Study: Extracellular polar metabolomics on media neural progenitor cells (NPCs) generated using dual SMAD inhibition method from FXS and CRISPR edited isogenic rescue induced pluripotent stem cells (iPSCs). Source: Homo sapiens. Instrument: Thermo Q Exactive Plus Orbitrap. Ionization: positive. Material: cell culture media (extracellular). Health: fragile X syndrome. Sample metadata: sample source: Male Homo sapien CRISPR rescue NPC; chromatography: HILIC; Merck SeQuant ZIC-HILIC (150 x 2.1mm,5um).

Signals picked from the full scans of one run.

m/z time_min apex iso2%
315.114 8.15 8.3e5 -
180.113 8.15 7.6e5 -
331.092 8.15 5.5e5 -
131.118 8.17 1.7e7 -
147.076 8.19 4.4e8 1
130.050 8.19 4.3e8 1
148.079 8.19 2.4e7 -
131.053 8.19 2.4e7 3
171.076 8.19 1.0e7 -
101.071 8.19 8.9e6 -
85.048 8.19 4.6e6 -
148.073 8.19 3.1e6 -
102.055 8.19 2.2e6 -
85.029 8.19 9.5e5 -
191.040 8.19 9.2e5 -
84.045 8.22 1.0e8 -
146.081 8.22 2.5e6 -
218.128 8.22 1.3e6 -
128.071 8.22 1.2e6 -
173.092 8.22 6.8e5 -
111.044 8.22 5.0e5 -
129.066 8.24 9.1e6 -
110.071 8.24 4.6e6 -
130.054 8.24 2.9e6 -
147.071 8.24 2.7e6 -
147.081 8.24 2.7e6 -
80.050 8.24 9.6e5 -
236.139 8.24 6.4e5 -
130.002 8.24 5.1e5 -
664.115 8.24 4.9e5 -
130.036 8.26 5.9e5 -
112.039 8.26 5.7e5 -
147.094 8.26 5.7e5 -
147.061 8.26 5.5e5 -
147.071 8.29 1.7e6 -
130.065 8.29 5.8e5 -
130.058 8.29 5.6e5 -
147.086 8.29 5.4e5 -
194.129 8.31 1.4e6 -
365.105 8.34 1.8e7 3
133.061 8.34 5.0e6 -
576.192 8.34 1.4e6 -
125.071 8.34 1.4e6 -
87.056 8.34 6.4e5 -
88.076 8.36 9.9e6 -
74.097 8.36 6.9e6 -
381.079 8.36 9.1e5 -
110.060 8.36 6.3e5 -
119.090 8.38 1.1e6 -
255.097 8.38 9.0e5 -
165.102 8.38 6.1e5 -
146.165 8.41 1.0e6 -
86.060 8.43 2.1e6 -
147.113 8.43 1.1e6 -
193.097 8.45 8.4e5 -
105.103 8.53 1.0e7 -
104.071 8.53 1.2e6 -
237.087 8.55 5.2e5 -
88.076 8.62 1.2e7 -
122.081 8.62 7.2e6 -
106.050 8.62 3.0e6 -
72.081 8.62 2.1e6 -
105.102 8.64 1.2e7 -
104.118 8.64 4.2e6 -
114.103 8.64 1.1e6 -
74.097 8.69 6.9e6 -
178.122 8.69 6.7e6 -
138.102 8.69 3.0e6 -
140.118 8.69 2.7e6 -
118.061 8.69 9.8e5 -
128.118 8.69 6.7e5 -
88.076 8.76 1.3e7 -
105.102 8.76 1.3e7 -
249.054 8.76 1.4e6 -
184.073 8.84 2.2e6 -
113.107 8.86 4.5e6 -
74.097 8.88 6.5e6 -
125.071 8.88 1.4e6 -
105.102 8.93 1.2e7 -
192.032 9.00 2.2e6 4
146.027 9.00 1.2e6 5
276.119 9.05 1.3e6 -
74.097 9.08 6.8e6 -
111.092 9.10 2.3e6 -
126.103 9.10 1.2e6 -
115.087 9.10 1.2e6 -
203.175 9.10 1.2e6 -
86.097 9.10 6.4e5 -
114.066 9.10 5.4e5 -
105.102 9.17 1.2e7 -
126.103 9.20 1.0e6 -
127.087 9.20 7.6e5 -
105.102 9.32 1.3e7 -
241.031 9.32 6.3e5 -
139.018 9.34 6.9e5 -
126.103 9.44 1.1e6 -
125.071 9.46 1.3e6 -
105.102 9.48 1.4e7 -
88.076 9.48 1.3e7 -
74.097 9.53 7.4e6 -
88.076 9.65 1.3e7 -
127.087 9.65 7.6e5 -
104.107 9.68 1.4e7 -
104.118 9.68 2.9e6 -
88.076 9.70 1.4e7 -
74.097 9.70 8.0e6 -
147.113 9.72 9.8e5 -
125.071 9.75 1.2e6 -
131.118 9.77 4.3e6 -
114.091 9.77 1.6e6 -
105.102 9.80 1.3e7 -
146.165 9.80 7.7e5 -
88.076 9.84 1.3e7 -
72.081 9.84 1.5e6 -
104.104 9.84 7.9e5 -
123.040 9.89 1.4e6 -
105.110 9.92 8.2e6 -
104.107 9.94 1.5e8 -
337.171 10.01 8.1e6 2
125.071 10.01 1.1e6 -
104.111 10.01 7.8e5 -
140.082 10.03 1.1e6 -
123.075 10.03 1.1e6 -
309.165 10.03 8.7e5 -
81.045 10.08 6.5e5 -
139.098 10.08 6.5e5 -
130.097 10.13 8.5e5 -
95.061 10.13 7.5e5 -
122.071 10.15 1.9e7 -
112.087 10.15 1.6e6 -
139.098 10.15 8.2e5 -
144.048 10.18 8.5e6 5
139.018 10.18 7.1e5 -
74.097 10.20 7.4e6 -
81.045 10.20 8.1e5 -
266.109 10.20 5.9e5 -
265.111 10.23 5.2e7 4
140.082 10.25 2.9e6 -
138.102 10.25 1.4e6 -
162.112 10.25 6.2e5 -
126.055 10.32 6.6e5 -
442.146 10.32 6.3e5 -
81.045 10.34 6.7e5 -
126.103 10.34 6.6e5 -
74.097 10.37 6.9e6 -
125.071 10.42 1.1e6 -
140.082 10.44 2.3e6 -
74.097 10.49 7.1e6 -
87.092 10.49 1.2e6 -
104.118 10.51 1.9e6 -
126.103 10.51 7.0e5 -
131.118 10.54 1.5e6 -
146.165 10.54 7.0e5 -
88.076 10.56 1.3e7 -
203.150 10.58 3.4e6 -
138.102 10.61 1.4e6 -
125.071 10.61 1.1e6 -
126.055 10.61 6.8e5 -
70.066 10.61 5.6e5 -
88.076 10.63 1.3e7 -
147.113 10.78 8.5e5 -
147.076 10.85 5.4e5 -
126.055 10.90 7.3e5 -
88.076 11.02 1.2e7 -
104.118 11.04 1.1e6 -
138.102 11.06 1.1e6 -
126.103 11.09 5.8e5 -
88.076 11.14 1.3e7 -
105.102 11.14 1.3e7 -
126.103 11.18 5.6e5 -
139.018 11.21 7.0e5 -
146.165 11.21 6.3e5 -
89.079 11.23 6.2e5 -
125.071 11.35 1.1e6 -
88.076 11.38 1.3e7 -
131.118 11.38 1.5e6 -
72.081 11.43 1.4e6 -
88.076 11.45 1.4e7 -
105.103 11.45 1.3e7 -
74.097 11.45 6.9e6 -
113.108 11.45 3.4e6 -
146.165 11.45 6.6e5 -
70.066 11.45 5.5e5 -
126.103 11.45 5.4e5 -
138.102 11.55 9.7e5 -
115.123 11.62 6.4e5 -
100.112 11.64 5.0e5 -
126.055 11.71 6.1e5 -
146.165 11.74 6.1e5 -
105.102 11.83 1.2e7 -
72.081 11.86 1.4e6 -
126.055 12.03 7.1e5 -
74.097 12.05 6.8e6 -
88.076 12.10 1.3e7 -
125.071 12.10 1.0e6 -
88.076 12.22 1.2e7 -
72.081 12.24 1.4e6 -
147.076 12.32 5.1e5 -
84.081 12.39 5.0e6 -
131.118 12.41 1.6e6 -
251.160 12.44 1.2e7 1
104.118 12.44 2.6e6 -
72.081 12.44 1.7e6 -
233.149 12.44 1.3e6 -
125.071 12.44 9.8e5 -
138.102 12.44 8.1e5 -
114.091 12.44 6.7e5 -
146.165 12.46 7.2e5 -
234.077 12.46 5.0e5 -
88.076 12.49 1.2e7 -
147.113 12.51 2.7e7 -
148.116 12.51 1.8e6 -
115.123 12.51 7.6e5 -
130.086 12.53 1.8e7 -
84.081 12.53 9.4e6 -
104.118 12.53 2.6e6 -
129.102 12.53 1.5e6 -
191.102 12.53 1.2e6 -
191.077 12.53 6.7e5 -
268.186 12.53 5.2e5 -
113.107 12.56 4.0e6 -
128.071 12.56 7.5e5 -
137.071 12.63 4.1e6 -
128.071 12.63 7.4e5 -
70.066 12.63 5.5e5 -
88.076 12.65 1.2e7 -
74.097 12.68 7.5e6 -
131.118 12.68 1.5e6 -
115.123 12.68 7.6e5 -
122.081 12.73 5.0e6 -
72.081 12.73 1.6e6 -
125.071 12.73 1.0e6 -
105.102 12.75 1.1e7 -
123.040 12.75 1.1e6 -
138.102 12.75 8.0e5 -
72.081 12.85 1.4e6 -
115.123 12.85 6.9e5 -
72.081 12.92 1.4e6 -
74.097 12.94 7.8e6 -
112.087 12.97 2.2e6 -
115.123 12.97 7.9e5 -
175.127 12.99 7.9e5 -
70.066 12.99 6.9e5 -
130.097 13.01 2.1e6 -
386.206 13.01 1.4e6 5
157.108 13.01 5.3e5 -
175.119 13.04 1.4e8 -
219.108 13.04 2.6e6 -
176.116 13.04 2.1e6 -
197.101 13.04 1.4e6 -
116.071 13.04 1.3e6 -
349.230 13.04 1.0e6 -
371.212 13.04 9.9e5 -
158.092 13.06 1.8e6 -
175.125 13.09 7.0e5 -
70.066 13.11 6.8e5 -
127.087 13.11 5.2e5 -
147.113 13.13 1.4e6 -
74.097 13.16 8.0e6 -
112.087 13.18 3.8e6 -
125.071 13.18 9.2e5 -
70.066 13.25 7.2e5 -
147.113 13.33 1.1e6 -
72.081 13.37 1.5e6 -
123.040 13.42 1.3e6 -
88.076 13.45 1.2e7 -
105.102 13.49 1.1e7 -
125.071 13.57 9.2e5 -
105.102 13.61 1.1e7 -
88.076 13.64 1.2e7 -
112.087 13.64 2.2e6 -
72.081 13.64 1.6e6 -
115.123 13.64 7.9e5 -
147.113 13.66 9.3e5 -
139.018 13.66 6.2e5 -
105.102 13.73 1.1e7 -
138.102 13.73 7.0e5 -
74.097 13.76 8.1e6 -
105.102 13.95 1.1e7 -
131.118 13.95 1.5e6 -
139.018 13.98 6.3e5 -
126.055 14.05 5.4e5 -
74.097 14.10 8.1e6 -
113.107 14.10 4.4e6 -
125.071 14.10 9.2e5 -
146.165 14.10 5.6e5 -
105.102 14.12 1.1e7 -
104.118 14.12 2.4e6 -
89.079 14.12 5.3e5 -
88.076 14.24 1.2e7 -
88.076 14.34 1.2e7 -
100.112 14.34 5.2e5 -
115.123 14.46 8.2e5 -
74.097 14.58 7.8e6 -
115.123 14.63 7.8e5 -
105.102 14.80 1.1e7 -
74.097 14.80 8.5e6 -
88.076 14.87 1.1e7 -
125.071 14.87 9.2e5 -
105.103 14.89 1.0e7 -
127.087 14.94 6.7e5 -
105.103 15.01 1.0e7 -
115.123 15.01 8.8e5 -
74.097 15.06 8.0e6 -
138.102 15.13 6.7e5 -
88.076 15.25 1.1e7 -
239.106 15.52 1.0e6 -
416.373 15.52 8.6e5 -
130.050 15.52 6.9e5 -
74.097 15.57 9.3e6 -
88.076 15.69 1.2e7 -
74.097 15.76 9.1e6 -
125.071 15.81 8.9e5 -
104.071 15.98 8.4e5 -
74.097 16.32 1.0e7 -
88.076 16.36 1.2e7 -
